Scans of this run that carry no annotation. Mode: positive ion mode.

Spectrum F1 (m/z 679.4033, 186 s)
133.0845=47 134.0856=28 140.0616=35 175.1082=42 177.1154=74 276.0669=27
386.1426=32 418.0728=27 433.3434=31 440.2244=33 485.2977=27 534.2440=44
677.8329=45 679.4001=100

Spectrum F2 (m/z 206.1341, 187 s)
159.0941=17 171.1019=18 172.1133=13 188.1268=100 189.1120=82 189.8475=4

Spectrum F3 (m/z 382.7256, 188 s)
89.0564=75 132.0692=25 133.0833=100 156.0981=24 166.0925=29 177.1078=73
188.0985=30 232.1322=41 249.0410=26 283.1747=36 287.1459=22 306.2030=22
373.2092=65 381.1838=67

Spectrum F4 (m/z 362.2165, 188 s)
87.0416=10 89.0578=94 90.0628=13 124.0787=12 131.0672=11 133.0854=100
146.0918=16 155.0960=11 177.1098=72 193.0493=28 199.1208=19 221.1388=26
239.1501=9 362.2194=21

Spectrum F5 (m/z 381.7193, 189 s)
89.0588=38 133.0837=53 134.0844=17 166.0894=43 177.1087=91 188.1006=21
210.1137=31 221.1317=17 362.2193=26 370.7389=18 371.2383=17 373.2116=100
373.7115=39 374.2188=25

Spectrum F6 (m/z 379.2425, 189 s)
87.0446=27 89.0575=27 102.0664=16 133.0851=100 155.0945=17 177.1102=41
188.1015=25 199.1251=20 243.1411=16 276.1513=17 362.2193=64 362.7237=18
370.7281=30 373.2170=18

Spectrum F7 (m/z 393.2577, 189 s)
87.0440=55 112.0732=66 133.0871=69 194.0842=74 195.0938=100 219.0991=80
221.1432=64 223.0439=74 250.8828=86 251.0995=54 345.2415=61 346.1348=71
347.1439=78 351.2238=57

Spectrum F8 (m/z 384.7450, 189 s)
89.0585=77 140.0651=48 177.1099=100 191.0834=65 193.0512=53 217.0964=69
226.1067=73 228.1151=84 231.0507=47 255.1185=50 262.1654=51 361.0203=60
362.2459=71 374.7103=52

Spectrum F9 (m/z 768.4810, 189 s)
133.0839=100 211.1278=63 226.1215=52 229.0779=60 318.7990=47 329.1751=61
338.2007=48 406.7309=47 482.0964=65 580.0520=67 694.1834=56 723.4398=85
724.4629=45 750.8699=50

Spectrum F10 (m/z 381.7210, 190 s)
129.0491=92 133.0840=100 156.1012=66 185.0141=73 196.0930=86 225.0938=59
233.0289=59 284.1794=60 319.1646=66 319.1921=70 327.1563=82 331.2051=81
373.7106=76 374.2115=89

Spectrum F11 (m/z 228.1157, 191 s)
109.1014=21 155.1095=100

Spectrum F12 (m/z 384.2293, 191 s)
89.0583=57 133.0839=100 146.0932=9 159.0982=10 161.1156=9 177.1082=64
177.1390=9 203.1237=7 221.1333=8 268.1548=7 294.0242=12 373.7183=9
382.1745=8 384.2326=14

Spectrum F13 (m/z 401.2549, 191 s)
89.0596=38 133.0845=100 166.0887=32 177.1108=43 199.1218=30 221.1330=18
265.1724=18 283.1723=16 384.2352=72 384.7331=20 385.2352=18 392.7467=49
395.2251=77 395.7309=19

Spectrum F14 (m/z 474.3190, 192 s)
89.0555=24 191.1264=22 191.1905=22 201.1150=26 219.1215=26 263.1377=23
269.0740=18 270.1355=27 275.1323=25 295.1880=22 306.1169=25 341.2165=21
457.3004=75 474.3188=100

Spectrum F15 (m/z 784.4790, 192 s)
89.0562=2 133.0841=13 159.0975=2 177.1115=9 221.1371=5 234.0509=3
255.1379=3 259.0865=2 348.8282=3 548.8071=2 734.6855=3 736.6291=3
767.4565=13 784.4906=100

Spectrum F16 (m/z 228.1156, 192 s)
97.0995=18 101.0560=4 228.1180=100

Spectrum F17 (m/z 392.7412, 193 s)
89.0601=46 103.0355=27 121.0828=34 131.0666=32 133.0858=100 166.0866=31
167.0286=28 177.1121=29 221.1400=81 227.1723=23 261.1587=34 384.2402=58
384.7594=30 391.1703=43

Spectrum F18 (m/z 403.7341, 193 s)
89.0592=100 111.0716=48 133.0802=52 135.1037=38 147.0999=52 166.0836=30
177.1074=68 181.0928=31 218.0918=37 308.1938=36 392.7435=78 393.7221=29
395.2258=75 396.2323=37

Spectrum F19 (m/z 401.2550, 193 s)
87.0484=28 89.0569=72 103.0732=57 133.0831=38 133.0997=25 147.0988=24
177.1083=29 188.0980=24 205.1359=28 265.1661=27 383.2669=100 384.2316=26
384.7211=34 395.2261=37

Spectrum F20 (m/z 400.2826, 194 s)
89.0589=20 103.0410=14 103.0717=40 133.0845=29 147.0984=18 161.1133=21
177.1096=18 205.1417=21 239.1524=16 317.1711=18 364.2253=16 378.2256=14
383.2619=100 384.2466=24

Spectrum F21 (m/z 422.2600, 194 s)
89.0556=47 102.0640=23 133.0856=100 177.1126=82 199.1242=26 206.1326=23
221.1490=21 309.1964=26 362.2230=22 384.2560=24 406.2534=38 406.7396=59
414.7635=34 415.2575=42

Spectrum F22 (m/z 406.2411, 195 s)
87.0419=16 89.0590=100 90.0618=17 133.0840=80 134.0917=15 155.0972=28
175.0962=17 177.1122=43 178.1110=23 193.0468=45 221.1349=30 239.1502=12
243.1483=20 387.1720=20

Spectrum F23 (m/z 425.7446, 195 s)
89.0585=48 133.0839=100 177.1107=41 188.0985=20 199.1217=25 210.1131=15
221.1355=30 232.1254=56 265.1578=15 406.2433=23 406.7474=18 414.7577=35
417.2366=63 417.7345=26

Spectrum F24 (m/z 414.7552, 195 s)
87.0407=27 89.0585=82 90.0610=22 103.0357=23 133.0842=100 177.1121=92
178.1078=16 221.1333=31 222.1434=20 232.1275=18 309.1926=19 397.2374=23
406.2390=43 412.2245=18

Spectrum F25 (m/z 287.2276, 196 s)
184.1692=100 185.1723=13 185.2160=2 228.1156=5 269.1468=6 287.2293=40

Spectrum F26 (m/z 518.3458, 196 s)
97.0626=20 133.0824=36 147.0993=22 210.1672=21 216.1562=31 225.1553=25
235.1521=23 266.0466=21 423.1771=34 450.2519=28 493.7570=24 501.3326=29
515.2811=30 518.3486=100

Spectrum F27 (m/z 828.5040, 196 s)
133.0937=68 177.1063=84 199.1720=87 213.1201=93 462.1469=67 467.1775=63
487.2664=71 525.2337=100 565.7648=92 627.3512=82 769.8910=66 769.9857=74
808.4644=64 811.4664=77

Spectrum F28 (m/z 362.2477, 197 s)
85.0462=4 89.0596=4 95.0874=7 111.1179=4 214.1466=7 233.1841=5
251.2025=16 269.1984=5 308.2201=19 326.2322=100 327.2345=22 328.2351=4
344.2439=16 355.6591=4

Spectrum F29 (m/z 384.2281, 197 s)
147.0924=9 149.0739=9 233.0219=19 233.1713=7 237.1840=17 249.1616=18
251.1868=10 301.1445=11 303.1805=9 324.1609=7 338.2120=10 342.0388=8
361.2417=8 384.2307=100

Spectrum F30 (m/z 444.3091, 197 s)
89.0583=100 133.0828=81 177.1121=34 199.1236=25 259.0822=24 309.1767=24
353.2188=29 427.2945=92 428.2595=45 428.7625=29 429.2833=27 434.2255=27
436.7739=78 442.3002=22

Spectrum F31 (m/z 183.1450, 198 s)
97.9673=8 107.9437=2 131.9720=2 141.9570=10 154.9922=2 156.1363=68
157.1405=6 159.9684=7 161.0986=7 172.0412=2 183.1476=100

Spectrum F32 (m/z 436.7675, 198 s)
80.0520=24 89.0573=35 121.0816=25 131.0685=40 133.0846=71 144.0715=47
166.0930=25 177.1090=100 207.1318=25 221.1400=29 243.1490=26 309.1951=32
353.2177=28 428.2603=65

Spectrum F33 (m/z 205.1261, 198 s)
75.9170=4 102.0590=1 131.0693=3 178.1208=16 188.1254=4 205.1297=100

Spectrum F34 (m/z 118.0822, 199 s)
118.0831=100 118.1129=18

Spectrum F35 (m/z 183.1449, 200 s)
97.0489=3 97.9680=3 137.0927=2 141.9571=4 143.0859=2 156.1365=100
157.1377=11 157.1789=2 161.0982=4 183.1478=84

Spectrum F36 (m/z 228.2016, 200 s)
83.0211=20 137.9610=21 156.1357=53 183.1445=100 184.1478=29 184.1665=17
210.1220=22 228.2053=23

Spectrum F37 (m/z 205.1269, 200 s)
76.0297=8 113.0598=9 158.0078=9 174.1170=12 178.1203=18 188.1201=6
205.1292=100

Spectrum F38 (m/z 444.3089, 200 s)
89.0565=34 101.0643=15 103.0731=37 133.0823=37 134.0891=16 147.0976=21
177.1109=21 191.1308=21 205.1399=23 221.1413=24 249.1757=21 427.2854=100
428.2891=19 444.3139=43

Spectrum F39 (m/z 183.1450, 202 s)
97.9677=12 113.9607=17 138.9930=12 141.9563=67 143.0864=19 148.0478=15
152.0667=13 156.1358=100 159.9677=12 160.9678=15 161.0963=28 165.0459=13
168.9027=15 183.1449=64

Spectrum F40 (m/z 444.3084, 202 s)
118.0921=17 131.0879=16 143.1068=22 145.1292=14 187.1366=21 193.0436=16
247.0997=13 253.1569=15 403.1663=15 420.7592=13 427.2886=100 428.2954=16
442.2165=14 444.3143=45

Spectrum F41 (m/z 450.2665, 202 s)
87.0416=25 89.0589=66 120.0754=29 133.0797=27 155.1017=41 166.0898=32
177.1115=58 243.1421=29 248.0484=28 305.1594=29 309.2019=26 336.1928=28
374.1154=26 450.2712=100

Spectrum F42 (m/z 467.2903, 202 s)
89.0569=31 103.0381=100 133.0838=73 151.0651=34 177.1126=62 191.1020=40
207.1098=34 209.0984=26 221.1371=50 239.1467=35 272.1605=35 433.0158=30
441.8971=26 464.2264=59

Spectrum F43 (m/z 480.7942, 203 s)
87.0413=20 89.0583=71 133.0843=100 177.1086=82 221.1369=32 243.1476=18
265.1654=13 298.1657=12 309.1875=17 339.7122=12 397.2430=16 405.2087=12
421.2273=13 479.2380=29

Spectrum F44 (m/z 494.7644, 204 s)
133.0824=31 133.1060=10 177.1104=18 193.0473=100 194.0521=17 229.0733=9
237.0765=21 238.0764=16 276.1546=9 475.2133=24 483.2853=23 492.2610=18
493.2388=18 494.7713=35

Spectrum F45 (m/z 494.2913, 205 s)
87.0447=11 89.0569=38 133.0836=100 155.1007=12 177.1114=69 193.0445=22
199.1210=12 221.1360=22 237.0732=25 243.1491=24 265.1581=13 475.2140=31
476.2180=16 492.2472=11

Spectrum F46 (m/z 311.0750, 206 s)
92.0473=1 108.0430=3 154.0630=1 156.0097=8 156.0744=12 157.0796=1
173.0557=1 218.0222=4 230.0776=1 231.0804=1 236.0290=1 245.1020=5
246.1027=1 311.0790=100

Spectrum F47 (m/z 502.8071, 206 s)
89.0591=85 117.0936=37 133.0856=100 177.1068=92 188.0993=37 199.1198=33
221.1315=56 243.1578=34 313.1129=33 353.2127=45 411.2348=32 441.2592=30
494.3085=42 494.7994=33

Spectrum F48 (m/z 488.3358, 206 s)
119.0697=34 133.0889=36 147.1047=44 177.1179=25 178.1150=26 191.1093=25
191.1409=19 193.0482=41 281.1296=18 297.1942=19 369.2545=21 426.4416=21
471.3176=100 478.2259=27

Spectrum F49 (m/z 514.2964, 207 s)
89.0550=36 133.0843=100 147.0977=33 177.1075=46 179.0448=22 221.1351=44
275.1423=25 286.1221=21 318.1987=18 440.2900=22 503.3149=27 505.2900=95
511.1652=30 511.2163=19

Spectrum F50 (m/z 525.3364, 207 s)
89.0551=22 117.0681=26 129.0545=25 133.0824=100 199.1191=36 215.1261=55
221.1348=24 222.1463=24 314.0720=39 332.2452=23 334.0970=23 386.2513=20
523.2673=26 523.3001=33

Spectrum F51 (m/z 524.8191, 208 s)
89.0583=42 103.0701=10 133.0835=100 163.0943=12 177.1109=54 221.1336=33
243.1493=12 265.1596=15 309.1951=11 333.0626=16 397.2383=11 469.3090=11
518.3109=13 523.2620=16

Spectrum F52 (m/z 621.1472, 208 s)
103.0390=4 124.0423=4 156.0741=8 274.9326=4 289.9445=4 311.0790=100
311.1837=4 312.0808=12 313.0735=9 329.9535=4 348.0681=4 438.7051=5
539.9952=5 603.3280=6

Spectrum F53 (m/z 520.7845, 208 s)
103.0335=49 133.0836=94 162.1173=28 177.1073=38 193.0482=53 194.0572=28
221.1385=35 237.0740=100 283.1450=35 333.0692=53 369.2370=28 512.2822=52
519.2350=71 520.7875=29

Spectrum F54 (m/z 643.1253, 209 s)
228.1258=18 285.1733=12 297.1067=10 301.1868=11 317.1637=9 333.0618=100
334.0676=22 335.0589=11 543.7816=12 545.0591=12 565.6146=15 578.5269=14
598.3698=10 623.9839=10

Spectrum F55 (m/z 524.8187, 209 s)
89.0583=78 103.0331=38 133.0797=70 134.0857=32 148.0643=62 207.1265=32
217.1017=32 221.1409=78 244.0061=35 377.6946=33 411.2204=35 516.3155=36
522.3423=33 523.2980=100

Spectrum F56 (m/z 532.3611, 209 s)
103.0397=53 117.0886=44 133.0845=100 147.1031=62 175.1161=51 177.1083=44
191.1389=74 193.0481=51 239.1158=46 293.1984=44 515.3397=59 516.3074=82
524.8085=60 530.3521=45

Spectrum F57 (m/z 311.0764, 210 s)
99.1164=3 108.0416=4 127.0481=3 155.0654=4 156.0109=5 156.0767=12
158.0047=3 216.8644=3 245.0234=3 247.0759=3 253.2878=3 278.0566=3
294.1992=4 311.0798=100

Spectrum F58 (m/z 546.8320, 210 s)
89.0568=30 111.0718=14 115.9618=13 132.0698=12 133.0855=100 177.1080=50
193.0454=18 221.1380=17 353.2127=14 468.7709=13 477.2587=12 530.3190=14
538.3268=25 545.2905=59

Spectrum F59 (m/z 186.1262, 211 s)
99.0595=19 123.1206=16 127.0956=19 139.1106=20 143.9605=18 161.9726=17
163.1153=43 167.1049=11 168.0923=9 169.1160=17 186.1289=100

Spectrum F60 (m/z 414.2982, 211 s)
103.0751=68 131.0702=43 162.1211=36 174.1382=33 205.1466=32 212.0227=30
219.0620=31 221.1345=35 229.0401=28 250.1083=48 281.1692=36 296.1830=39
397.2810=100 398.2834=44

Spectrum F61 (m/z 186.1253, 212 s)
99.9654=13 121.0951=15 121.1266=10 127.0902=22 128.9527=9 139.1228=9
140.1132=9 145.1029=18 145.1353=10 163.1156=87 164.1144=12 179.9773=11
181.1240=27 186.1261=100

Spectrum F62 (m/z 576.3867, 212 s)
87.0413=59 89.0594=100 133.0854=68 175.0967=37 177.1097=92 178.1167=53
221.1319=60 559.3697=50 560.3331=58 563.2552=48 568.8477=99 569.8492=60
570.4648=36 571.3304=89

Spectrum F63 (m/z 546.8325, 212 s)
89.0579=100 133.0843=88 177.1436=32 206.1408=29 221.1330=29 243.1495=26
265.1559=35 296.1990=31 306.1607=35 343.2058=26 351.2008=30 387.1872=44
529.3417=29 530.3345=26

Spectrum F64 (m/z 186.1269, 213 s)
84.9619=10 121.1008=10 127.0887=12 142.0019=13 144.9534=11 145.1033=14
158.1231=14 163.1138=100 164.1130=25 168.0970=9 172.7979=6 181.1250=30
182.1265=5 186.1287=67

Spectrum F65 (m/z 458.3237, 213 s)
103.0719=18 145.0890=13 167.0319=13 175.1353=16 219.1633=11 294.1508=12
307.2054=16 316.2745=10 399.1836=10 423.3049=12 441.3037=100 442.3093=25
456.3259=12 458.3270=52

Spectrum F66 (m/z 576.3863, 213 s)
103.0371=62 117.0843=23 133.0835=100 177.1081=84 221.1310=27 276.1510=29
299.1304=23 502.8238=23 542.2951=22 559.3724=38 560.3685=27 560.8399=30
568.8496=38 576.3914=88

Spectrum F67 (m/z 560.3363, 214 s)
89.0566=46 103.0356=36 133.0841=100 176.1125=39 177.1102=57 200.9539=31
221.1430=34 263.1865=26 333.1702=27 353.2153=29 375.1734=37 399.2567=31
439.2797=26 557.3222=30

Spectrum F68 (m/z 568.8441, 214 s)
89.0566=38 103.0714=31 133.0827=100 221.1405=40 235.0746=27 320.1309=25
339.2101=25 348.7634=27 388.2340=43 397.2378=44 398.2550=29 400.0404=31
400.2342=33 534.1615=30

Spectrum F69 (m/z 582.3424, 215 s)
80.0553=18 89.0556=50 102.0667=16 124.0766=19 131.0678=15 133.0821=100
155.0977=21 177.1071=32 221.1394=43 265.1622=23 524.2618=26 563.2674=22
580.3328=17 582.3413=34

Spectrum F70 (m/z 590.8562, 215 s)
133.0834=100 147.0971=23 171.0631=15 177.1090=61 188.0968=19 243.1539=24
255.1338=15 308.2143=14 309.1811=17 318.7017=14 371.2338=15 569.8613=20
575.9561=16 589.3384=15

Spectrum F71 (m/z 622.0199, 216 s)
89.0587=56 133.0848=46 134.0862=17 177.1095=58 193.0491=32 237.0773=30
283.1760=21 309.1919=24 603.3968=26 607.2966=69 612.8774=30 615.3530=31
615.8529=15 620.4206=100

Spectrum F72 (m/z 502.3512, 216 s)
89.0585=40 101.0625=44 103.0737=43 115.0725=54 131.0693=47 159.0870=43
305.1604=43 325.2199=39 372.9054=51 427.2809=37 458.0749=55 484.2692=37
485.3299=63 486.3302=100

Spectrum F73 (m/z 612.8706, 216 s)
89.0573=22 103.0361=12 103.0482=15 133.0848=79 177.1104=100 199.1223=15
265.1608=23 295.1745=12 437.2278=13 443.1442=19 526.2854=14 547.2964=15
609.3546=13 611.3251=36

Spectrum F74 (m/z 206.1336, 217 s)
102.0523=14 128.9471=17 170.1185=15 187.1086=8 188.1246=24 206.1370=100

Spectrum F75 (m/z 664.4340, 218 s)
102.0652=30 133.0825=27 147.0942=20 193.0471=33 205.1461=23 237.0736=39
260.8407=21 265.1417=25 276.1462=26 362.1945=20 368.2407=21 622.0286=100
647.4191=32 651.3192=30

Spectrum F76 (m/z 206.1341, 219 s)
76.0762=8 178.1146=2 188.1279=32 189.1215=8 206.1380=100

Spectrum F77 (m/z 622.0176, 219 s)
131.0708=64 133.0838=100 175.0937=59 191.1344=53 193.0422=74 199.1241=68
206.9740=64 246.9208=57 306.0844=51 393.9713=62 474.1046=52 552.8195=64
575.2665=51 601.9384=86

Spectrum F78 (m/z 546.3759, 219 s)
131.1037=38 147.1007=100 175.0928=35 191.1317=35 214.1153=33 229.1219=34
249.1720=44 349.6788=45 354.1343=39 378.2255=38 499.2287=40 529.3233=50
529.3621=91 537.9937=38

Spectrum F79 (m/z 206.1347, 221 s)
125.9823=9 131.0018=7 188.1282=9 189.1331=7 206.1372=100

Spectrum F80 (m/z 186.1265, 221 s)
103.0703=5 107.0564=7 127.0923=30 130.1231=5 143.0916=7 145.1047=13
145.9291=6 145.9579=5 146.1022=15 163.1128=100 164.1130=5 181.1205=8
182.1448=5 186.1269=40

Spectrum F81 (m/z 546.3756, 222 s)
133.0844=64 147.1019=36 177.1057=20 190.1099=22 191.1224=30 205.1414=31
226.9426=20 249.1560=24 263.1839=24 298.2017=23 351.2355=26 369.2579=21
529.3069=29 529.3559=100

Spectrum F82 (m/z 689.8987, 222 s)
89.0572=100 102.0653=38 133.0886=97 173.1160=36 210.1185=34 212.1067=40
214.1591=41 261.1241=48 274.2480=41 277.0366=48 305.1569=41 390.2198=34
559.3458=45 682.3864=35

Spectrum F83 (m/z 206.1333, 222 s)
95.0829=100 102.0514=62 126.0868=89 128.9790=20 170.1174=61 188.1229=97

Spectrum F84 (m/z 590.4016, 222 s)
82.0271=13 103.0725=17 147.1028=11 191.1238=14 195.1275=13 205.1429=14
228.9970=11 453.3136=11 516.9435=10 521.2729=13 543.1906=15 573.3835=57
588.3897=16 590.4090=100

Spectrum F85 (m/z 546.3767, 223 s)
87.0512=24 101.0580=18 103.0747=42 133.0833=52 147.1010=22 150.1175=25
180.0967=22 228.9047=26 311.2130=23 418.5014=30 457.1183=22 471.2094=26
529.3615=74 546.3813=100

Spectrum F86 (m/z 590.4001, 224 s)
104.0778=7 133.0845=19 147.1019=9 159.0974=7 183.0257=7 191.1295=9
339.2075=6 388.1461=9 530.3705=8 573.3813=28 574.3837=17 588.3507=6
588.4033=8 590.4078=100

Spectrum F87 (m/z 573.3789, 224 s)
103.0738=50 133.0823=76 147.0999=100 173.1086=26 177.1067=21 191.1313=43
239.9509=23 249.1686=21 341.2315=30 355.0260=22 355.2303=21 376.1113=20
571.3628=31 573.3768=54

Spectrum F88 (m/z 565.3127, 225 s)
89.0584=43 133.0797=100 167.0434=63 243.1579=53 276.1534=57 277.0235=45
277.0487=55 279.1523=46 327.2010=56 349.1642=40 449.2317=48 464.2487=42
507.2762=53 563.3068=54

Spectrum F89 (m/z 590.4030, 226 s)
133.0818=51 139.0754=25 147.0972=36 161.1084=25 177.1097=32 185.0937=41
199.1314=27 203.0863=27 259.0828=27 345.1605=27 537.2857=27 573.3781=100
577.2475=34 588.3973=33

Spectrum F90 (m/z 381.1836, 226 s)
134.0883=16 144.1028=22 145.1016=36 159.0989=20 174.0769=15 191.1043=100
196.1324=16 216.1386=15 247.1439=15 252.1342=29 271.1867=15 333.1720=17
356.2090=16 365.2489=22

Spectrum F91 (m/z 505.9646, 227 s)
89.0566=32 90.0590=14 103.0217=18 113.0603=13 131.0671=14 133.0820=100
177.1101=38 189.0744=13 205.1276=14 221.1380=51 267.1849=17 276.1530=15
397.2450=19 504.3151=24

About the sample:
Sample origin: Homo sapiens
Acquired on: maXis
Preparation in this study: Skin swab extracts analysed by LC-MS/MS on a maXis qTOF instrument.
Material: skin swab extract
Study: skin swabs
